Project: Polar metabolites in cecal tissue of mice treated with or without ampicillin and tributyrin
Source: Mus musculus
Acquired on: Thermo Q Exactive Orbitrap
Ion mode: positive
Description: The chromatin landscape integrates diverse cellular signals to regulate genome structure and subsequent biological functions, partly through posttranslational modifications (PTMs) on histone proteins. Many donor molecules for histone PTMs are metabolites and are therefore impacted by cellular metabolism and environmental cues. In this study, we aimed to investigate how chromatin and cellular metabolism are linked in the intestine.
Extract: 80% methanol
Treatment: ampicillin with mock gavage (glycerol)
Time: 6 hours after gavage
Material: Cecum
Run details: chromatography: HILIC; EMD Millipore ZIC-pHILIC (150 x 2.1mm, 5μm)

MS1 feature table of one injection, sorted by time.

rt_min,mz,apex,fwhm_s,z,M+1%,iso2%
6.96,309.087,1.9e5,17,1,21,-
6.96,70.065,7.3e4,84,-,-,-
6.96,85.051,4.9e4,21,-,-,-
6.97,496.272,9.4e4,69,1,30,-
6.97,739.296,9.0e4,29,1,49,10
7.00,199.144,1.3e5,29,-,-,-
7.00,172.097,1.1e5,102,-,-,-
7.00,244.154,6.9e4,25,-,-,-
7.00,180.088,5.7e4,19,-,-,-
7.00,553.328,4.7e4,25,2,52,-
7.03,312.130,3.4e5,17,1,13,-
7.03,152.050,1.0e5,12,-,-,-
7.03,129.066,5.9e4,166,-,-,-
7.03,115.050,5.0e4,19,-,-,-
7.03,339.345,4.6e4,134,-,-,-
7.03,526.258,5.8e4,17,1,28,-
7.06,176.037,1.0e5,23,-,-,-
7.06,210.079,5.2e4,21,-,-,-
7.06,101.107,4.8e4,71,-,-,-
7.07,736.456,9.5e4,25,1,45,-
7.07,734.440,6.6e4,25,1,42,-
7.07,771.212,5.4e4,23,1,35,15
7.07,477.176,4.2e4,19,1,25,-
7.09,72.983,2.8e5,13,-,-,-
7.09,160.097,1.3e5,29,-,-,-
7.09,185.044,1.2e5,19,-,-,-
7.10,540.319,4.5e4,25,2,62,-
7.12,257.113,1.4e5,17,-,-,-
7.12,251.077,1.1e5,13,-,-,-
7.12,130.122,5.6e4,104,-,-,-
7.12,377.145,5.5e4,15,-,-,-
7.12,257.149,5.1e4,147,-,-,-
7.16,144.065,5.0e5,21,1,6,-
7.16,115.069,3.4e5,13,-,-,-
7.16,294.100,1.8e5,21,-,-,-
7.16,372.077,9.7e4,21,-,-,-
7.16,85.076,5.8e4,10,-,-,-
7.16,76.039,5.2e4,322,-,-,-
7.16,692.342,8.6e4,33,-,-,-
7.16,506.236,5.1e4,21,1,31,-
7.19,137.059,1.8e5,21,-,-,-
7.19,85.028,1.0e5,17,-,-,-
7.19,271.598,5.6e4,13,-,-,-
7.19,548.317,8.4e4,29,2,70,-
7.19,722.440,5.0e4,29,1,45,11
7.22,272.096,1.5e5,13,-,-,-
7.22,172.042,9.5e4,100,-,-,-
7.22,57.034,7.7e4,21,-,-,-
7.22,194.048,5.5e4,8,-,-,-
7.22,57.033,5.0e4,19,-,-,-
7.22,186.221,4.7e4,23,-,-,-
7.22,71.013,4.2e4,19,-,-,-
7.22,461.181,3.7e5,21,1,20,4
7.22,543.186,1.8e5,15,1,27,4
7.22,452.312,7.8e4,23,-,-,-
7.25,100.039,1.5e5,21,-,-,-
7.25,89.079,1.4e5,57,-,-,-
7.25,159.113,4.9e4,19,-,-,-
7.25,188.092,4.9e4,73,-,-,-
7.25,124.039,4.5e4,71,-,-,-
7.26,542.190,4.9e4,15,-,-,-
7.28,58.065,8.4e4,21,-,-,-
7.28,178.072,5.2e4,15,-,-,-
7.28,87.063,4.3e4,11,-,-,-
7.28,290.269,4.2e4,195,-,-,-
7.29,463.161,7.3e4,17,1,17,-
7.31,381.163,1.7e5,11,-,-,-
7.31,211.137,1.0e5,17,-,-,-
7.31,140.082,7.6e4,218,-,-,-
7.31,61.028,7.5e4,17,-,-,-
7.31,180.138,4.8e4,10,-,-,-
7.31,129.102,4.8e4,8,-,-,-
7.31,266.284,4.5e4,10,-,-,-
7.32,460.276,6.4e4,19,1,22,-
7.35,368.137,4.5e5,13,1,14,-
7.35,112.050,3.5e5,21,-,-,-
7.35,83.060,3.4e5,437,-,-,-
7.35,258.108,2.4e5,17,-,-,-
7.35,351.017,1.6e5,25,-,-,-
7.35,111.055,1.2e5,253,-,-,-
7.35,367.140,1.1e5,13,-,-,-
7.35,228.122,8.7e4,17,-,-,-
7.35,114.105,7.1e4,10,-,-,-
7.35,157.097,5.2e4,50,-,-,-
7.35,86.071,5.1e4,8,-,-,-
7.35,168.077,4.6e4,35,-,-,-
7.35,503.118,1.1e5,17,1,24,6
7.38,72.983,4.0e5,6,-,-,-
7.38,371.167,1.7e5,15,-,-,-
7.38,352.198,1.1e5,15,-,-,-
7.38,110.060,8.6e4,27,-,-,-
7.38,168.065,6.0e4,19,-,-,-
7.38,247.107,5.7e4,15,-,-,-
7.38,213.052,5.3e4,17,-,-,-
7.38,229.118,4.5e4,25,-,-,-
7.41,136.048,2.4e5,17,-,-,-
7.41,186.076,1.0e5,17,-,-,-
7.44,325.154,2.9e5,19,-,-,-
7.44,155.093,7.1e4,17,-,-,-
7.44,114.026,6.9e4,17,-,-,-
